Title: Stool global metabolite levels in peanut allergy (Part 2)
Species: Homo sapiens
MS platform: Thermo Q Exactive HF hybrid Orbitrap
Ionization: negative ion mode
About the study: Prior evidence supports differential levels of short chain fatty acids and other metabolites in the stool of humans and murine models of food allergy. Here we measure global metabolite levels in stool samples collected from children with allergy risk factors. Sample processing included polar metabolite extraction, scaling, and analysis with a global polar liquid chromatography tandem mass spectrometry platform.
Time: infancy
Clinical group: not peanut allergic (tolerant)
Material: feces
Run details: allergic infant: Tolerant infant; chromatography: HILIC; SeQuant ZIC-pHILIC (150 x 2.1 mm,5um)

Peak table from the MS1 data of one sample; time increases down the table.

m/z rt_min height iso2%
291.144 2.91 8.9e4 -
325.238 2.91 8.9e4 -
319.227 2.91 8.8e4 -
304.667 2.91 8.7e4 -
439.107 2.91 8.7e4 -
551.305 2.91 8.2e4 -
374.244 2.91 8.1e4 -
322.678 2.91 8.0e4 -
239.201 2.91 7.3e4 -
349.202 2.91 7.2e4 -
284.136 2.91 7.0e4 -
325.140 2.91 6.9e4 -
479.337 2.91 6.3e4 -
499.236 2.91 6.3e4 -
114.935 2.91 6.2e4 -
341.233 2.91 6.0e4 -
79.954 2.91 4.4e4 -
247.136 2.94 2.1e5 -
328.162 2.94 2.0e5 -
305.176 2.94 1.9e5 -
293.675 2.94 1.8e5 -
306.683 2.94 1.8e5 -
529.284 2.94 1.6e5 -
314.680 2.94 1.6e5 -
385.168 2.94 1.6e5 -
233.621 2.94 1.6e5 -
260.125 2.94 1.6e5 -
251.165 2.94 1.5e5 -
285.144 2.94 1.4e5 -
266.588 2.94 1.4e5 -
328.696 2.94 1.3e5 -
313.673 2.94 1.3e5 -
317.142 2.94 1.2e5 -
278.652 2.94 1.1e5 -
555.300 2.94 1.0e5 -
297.207 2.94 9.9e4 -
397.259 2.94 9.9e4 -
383.153 2.94 9.9e4 -
349.165 2.94 9.8e4 -
284.670 2.94 9.8e4 -
442.190 2.94 9.4e4 -
276.139 2.94 9.4e4 -
378.101 2.94 9.2e4 -
399.275 2.94 9.1e4 -
292.162 2.94 9.0e4 -
240.173 2.94 9.0e4 -
268.141 2.94 9.0e4 -
383.244 2.94 8.7e4 -
426.196 2.94 8.6e4 -
323.124 2.94 8.1e4 -
296.621 2.94 7.9e4 -
213.186 2.94 7.8e4 -
369.174 2.94 7.4e4 -
303.109 2.94 7.0e4 -
381.264 2.94 6.9e4 -
569.315 2.94 6.8e4 -
357.264 2.94 6.2e4 -
91.039 2.94 6.2e4 -
367.249 2.94 6.2e4 -
539.322 2.94 6.2e4 -
509.257 2.94 6.0e4 -
311.321 2.94 6.0e4 -
285.161 2.94 4.8e4 -
239.075 2.97 2.7e5 -
293.176 2.97 2.1e5 -
267.197 2.97 1.6e5 -
243.160 2.97 1.5e5 -
477.322 2.97 1.4e5 -
261.133 2.97 1.3e5 -
337.239 2.97 1.3e5 -
321.172 2.97 1.3e5 -
254.623 2.97 1.2e5 -
385.259 2.97 1.2e5 -
297.127 2.97 1.1e5 -
197.154 2.97 1.0e5 -
284.154 2.97 1.0e5 -
299.202 2.97 1.0e5 -
343.155 2.97 1.0e5 -
553.321 2.97 9.5e4 -
267.133 2.97 8.9e4 -
415.216 2.97 8.4e4 -
301.673 2.97 7.9e4 -
256.638 2.97 7.9e4 -
415.281 2.97 7.8e4 -
269.646 2.97 7.6e4 -
282.654 2.97 7.5e4 -
272.136 2.97 7.4e4 -
269.149 2.97 6.9e4 -
333.206 2.97 6.7e4 -
521.311 2.97 5.9e4 -
335.223 3.00 1.9e5 -
269.131 3.00 1.7e5 -
253.181 3.00 1.4e5 -
265.181 3.00 1.4e5 -
327.688 3.00 1.4e5 -
300.665 3.00 1.3e5 -
351.218 3.00 1.2e5 -
262.141 3.00 1.1e5 -
521.349 3.00 9.9e4 -
278.136 3.00 9.3e4 -
246.128 3.00 9.2e4 -
265.643 3.00 9.2e4 -
214.112 3.00 8.7e4 -
290.652 3.00 8.4e4 -
309.109 3.00 8.4e4 -
234.064 3.00 8.3e4 -
257.646 3.00 8.2e4 -
319.192 3.00 8.2e4 -
273.178 3.00 7.4e4 -
264.636 3.00 7.0e4 -
312.665 3.00 6.9e4 -
277.644 3.00 6.7e4 -
515.231 3.00 6.6e4 -
250.123 3.00 6.5e4 -
586.341 3.00 5.8e4 -
413.254 3.00 5.5e4 -
129.055 3.00 5.2e4 -
238.157 3.04 2.5e5 -
285.207 3.04 2.2e5 -
283.191 3.04 2.1e5 -
274.186 3.04 1.9e5 -
243.196 3.04 1.9e5 -
275.194 3.04 1.8e5 -
252.173 3.04 1.7e5 -
224.097 3.04 1.6e5 -
166.054 3.04 1.4e5 -
256.141 3.04 1.2e5 -
343.249 3.04 1.2e5 -
359.150 3.04 1.2e5 -
413.164 3.04 1.1e5 -
247.117 3.04 9.8e4 -
311.186 3.04 9.4e4 -
265.108 3.04 8.6e4 -
273.153 3.04 7.9e4 -
505.354 3.04 7.8e4 -
269.678 3.04 7.3e4 -
295.192 3.04 7.2e4 -
310.116 3.04 7.1e4 -
283.648 3.04 7.1e4 -
221.118 3.04 6.6e4 -
293.159 3.04 5.8e4 -
250.620 3.04 5.5e4 -
283.128 3.04 5.4e4 -
263.628 3.04 5.2e4 -
183.139 3.07 2.7e5 -
187.134 3.07 2.4e5 -
226.052 3.07 2.3e5 -
266.606 3.07 2.2e5 -
226.175 3.07 2.0e5 -
237.150 3.07 1.7e5 -
169.123 3.07 1.6e5 -
287.223 3.07 1.5e5 -
262.186 3.07 1.4e5 -
232.112 3.07 1.3e5 -
262.123 3.07 1.2e5 -
281.131 3.07 1.2e5 -
279.659 3.07 1.1e5 -
469.332 3.07 8.3e4 -
275.131 3.07 8.3e4 -
523.328 3.07 8.3e4 -
262.168 3.07 7.5e4 -
339.218 3.07 7.2e4 -
277.128 3.07 6.8e4 -
256.131 3.07 6.5e4 -
405.155 3.07 6.1e4 -
475.306 3.07 5.5e4 -
226.659 3.07 5.5e4 -
311.124 3.07 5.5e4 -
204.144 3.07 5.4e4 -
291.189 3.07 5.2e4 -
266.189 3.07 5.1e4 -
271.137 3.07 4.8e4 -
263.023 3.09 2.4e5 -
637.343 3.09 2.1e5 -
335.186 3.09 1.7e5 -
100.985 3.09 1.6e5 -
259.163 3.09 1.3e5 -
215.129 3.09 1.2e5 -
232.077 3.09 1.2e5 -
307.119 3.09 1.0e5 -
203.136 3.09 7.3e4 -
343.195 3.09 7.1e4 -
292.152 3.09 6.5e4 -
188.096 3.09 5.9e4 -
453.322 3.09 5.9e4 -
535.327 3.09 5.6e4 -
193.087 3.09 5.6e4 -
293.140 3.11 2.4e5 -
261.115 3.11 2.1e5 -
523.364 3.11 9.8e4 -
429.195 3.11 9.7e4 -
359.190 3.11 9.6e4 -
268.670 3.11 9.1e4 -
356.256 3.11 8.9e4 -
271.192 3.11 7.8e4 -
299.657 3.11 7.8e4 -
178.017 3.11 7.5e4 -
329.140 3.11 6.0e4 -
232.157 3.11 5.7e4 -
225.149 3.13 2.5e5 -
226.157 3.13 1.9e5 -
321.207 3.13 1.5e5 -
279.160 3.13 1.3e5 -
270.120 3.13 8.3e4 -
167.107 3.13 5.8e4 -
219.139 3.13 5.8e4 -
264.125 3.13 5.7e4 -
227.147 3.13 5.3e4 -
203.144 3.16 2.1e5 -
248.130 3.16 9.3e4 -
215.165 3.16 8.6e4 -
205.070 3.16 6.8e4 -
165.041 3.19 1.4e5 -
368.190 3.19 1.4e5 -
199.043 3.19 1.2e5 -
179.071 3.19 9.9e4 -
300.160 3.19 8.9e4 -
173.025 3.19 6.6e4 -
155.107 3.22 2.0e5 -
259.192 3.22 1.5e5 -
387.254 3.22 1.5e5 -
208.112 3.22 1.4e5 -
214.145 3.22 1.3e5 -
361.206 3.22 1.2e5 -
366.174 3.22 1.1e5 -
427.217 3.22 9.4e4 -
246.656 3.22 8.3e4 -
539.359 3.22 7.7e4 -
165.092 3.22 4.0e4 -
331.249 3.24 2.4e5 -
563.307 3.24 2.4e5 -
347.165 3.24 1.6e5 -
285.182 3.24 1.3e5 -
275.651 3.24 1.2e5 -
375.184 3.24 1.0e5 -
245.936 3.24 9.0e4 -
284.199 3.24 8.3e4 -
200.096 3.24 8.0e4 -
417.232 3.24 6.8e4 -
243.115 3.24 5.7e4 -
185.111 3.24 5.6e4 -
431.211 3.24 5.3e4 -
342.240 3.27 2.5e5 -
201.113 3.27 1.9e5 -
224.142 3.27 1.5e5 -
232.101 3.27 1.5e5 -
190.128 3.27 1.4e5 -
253.570 3.27 1.4e5 -
311.140 3.27 1.2e5 -
245.067 3.27 1.1e5 -
418.214 3.27 9.9e4 -
255.662 3.27 9.2e4 -
247.118 3.27 7.6e4 -
231.149 3.27 7.2e4 -
228.073 3.27 6.8e4 -
362.209 3.27 6.6e4 -
223.182 3.27 6.1e4 -
587.288 3.27 5.8e4 -
519.333 3.27 5.4e4 -
292.133 3.27 4.4e4 -
354.237 3.27 4.2e4 -
264.138 3.30 2.0e5 -
199.088 3.30 1.9e5 -
167.038 3.30 1.8e5 -
477.307 3.30 1.8e5 -
248.672 3.30 1.1e5 -
177.120 3.30 1.0e5 -
239.147 3.30 8.7e4 -
247.073 3.30 8.1e4 -
186.061 3.30 7.0e4 -
88.039 3.30 6.7e4 -
240.110 3.30 6.6e4 -
206.096 3.30 5.5e4 -
373.259 3.30 5.1e4 -
282.139 3.33 2.5e5 -
260.170 3.33 2.5e5 -
303.139 3.33 1.3e5 -
263.089 3.33 1.2e5 -
249.149 3.33 1.1e5 -
301.156 3.33 9.8e4 -
373.129 3.33 8.7e4 -
380.117 3.33 8.1e4 -
375.214 3.33 7.8e4 -
496.336 3.33 5.7e4 -
248.093 3.36 2.5e5 -
254.152 3.36 2.5e5 -
116.016 3.36 2.5e5 -
256.168 3.36 2.3e5 -
216.109 3.36 1.9e5 -
280.142 3.36 1.9e5 -
232.094 3.36 1.8e5 -
291.160 3.36 1.7e5 -
251.165 3.36 1.3e5 -
160.068 3.36 1.1e5 -
203.118 3.36 1.1e5 -
221.147 3.36 1.1e5 -
262.145 3.36 1.1e5 -
465.286 3.36 1.0e5 -
355.249 3.36 1.0e5 -
493.317 3.36 9.1e4 -
130.032 3.36 8.7e4 -
360.195 3.36 8.5e4 -
509.311 3.36 8.5e4 -
247.083 3.36 8.3e4 -
191.136 3.36 8.0e4 -
555.353 3.36 7.9e4 -
235.163 3.36 7.6e4 -
461.291 3.36 7.5e4 -
200.092 3.36 7.3e4 -
342.200 3.36 6.5e4 -
153.019 3.38 2.8e5 -
298.145 3.38 2.7e5 -
270.184 3.38 1.9e5 -
224.061 3.38 1.9e5 -
320.186 3.38 1.5e5 -
379.213 3.38 1.5e5 -
372.113 3.38 1.4e5 -
243.160 3.38 1.2e5 -
466.325 3.38 1.2e5 -
293.642 3.38 1.0e5 -
362.164 3.38 1.0e5 -
449.290 3.38 1.0e5 -
467.211 3.38 9.8e4 -
433.225 3.38 9.6e4 -
217.134 3.38 9.3e4 -
234.656 3.38 9.0e4 -
491.301 3.38 8.3e4 -
475.291 3.38 7.9e4 -
262.150 3.38 6.3e4 -
245.147 3.41 2.4e5 -
213.113 3.41 2.3e5 -
227.071 3.41 2.0e5 -
475.268 3.41 2.0e5 -
195.077 3.41 1.9e5 -
271.167 3.41 1.8e5 -
301.145 3.41 1.7e5 -
389.455 3.41 1.6e5 -
220.178 3.41 1.6e5 -
231.051 3.41 1.5e5 -
142.099 3.41 1.4e5 -
237.113 3.41 1.4e5 -
445.190 3.41 1.4e5 -
238.108 3.41 1.3e5 -
495.332 3.41 1.3e5 -
282.184 3.41 1.2e5 -
199.126 3.41 1.2e5 -
473.275 3.41 1.2e5 -
221.012 3.41 1.2e5 -
209.118 3.41 1.2e5 -
469.317 3.41 1.2e5 -
262.620 3.41 1.1e5 -
114.935 3.41 1.1e5 -
425.291 3.41 1.0e5 -
401.254 3.41 9.6e4 -
447.312 3.41 9.1e4 -
438.285 3.41 9.0e4 -
418.263 3.44 2.1e5 -
255.124 3.44 2.1e5 -
264.165 3.44 1.8e5 -
348.193 3.44 1.8e5 -
301.138 3.44 1.6e5 -
467.301 3.44 1.5e5 -
287.023 3.44 1.5e5 -
159.102 3.44 1.3e5 -
301.202 3.44 1.3e5 -
635.465 3.44 1.2e5 -
256.670 3.44 9.9e4 -
295.064 3.44 9.7e4 -
309.134 3.44 9.7e4 -
372.214 3.44 9.4e4 -
310.129 3.44 9.2e4 -
234.546 3.44 8.9e4 -
537.343 3.44 8.6e4 -
345.134 3.47 2.7e5 -
200.068 3.47 2.4e5 -
283.146 3.47 2.4e5 -
208.628 3.47 1.7e5 -
257.139 3.47 1.6e5 -
157.123 3.47 1.6e5 -
223.586 3.47 1.4e5 -
175.097 3.47 1.3e5 -
378.204 3.47 1.3e5 -
182.112 3.47 1.3e5 -
301.072 3.47 1.2e5 -
257.151 3.47 1.2e5 -
204.091 3.47 1.2e5 -
240.075 3.47 1.1e5 -
272.093 3.47 1.0e5 -
541.374 3.47 9.9e4 -
219.633 3.47 9.2e4 -
248.152 3.47 8.8e4 -
277.173 3.47 8.7e4 -
247.144 3.47 8.4e4 -
234.154 3.51 2.8e5 -
337.090 3.51 2.6e5 -
481.317 3.51 2.5e5 -
235.182 3.51 2.5e5 -
175.105 3.51 2.4e5 -
361.198 3.51 2.3e5 -
297.171 3.51 2.0e5 -
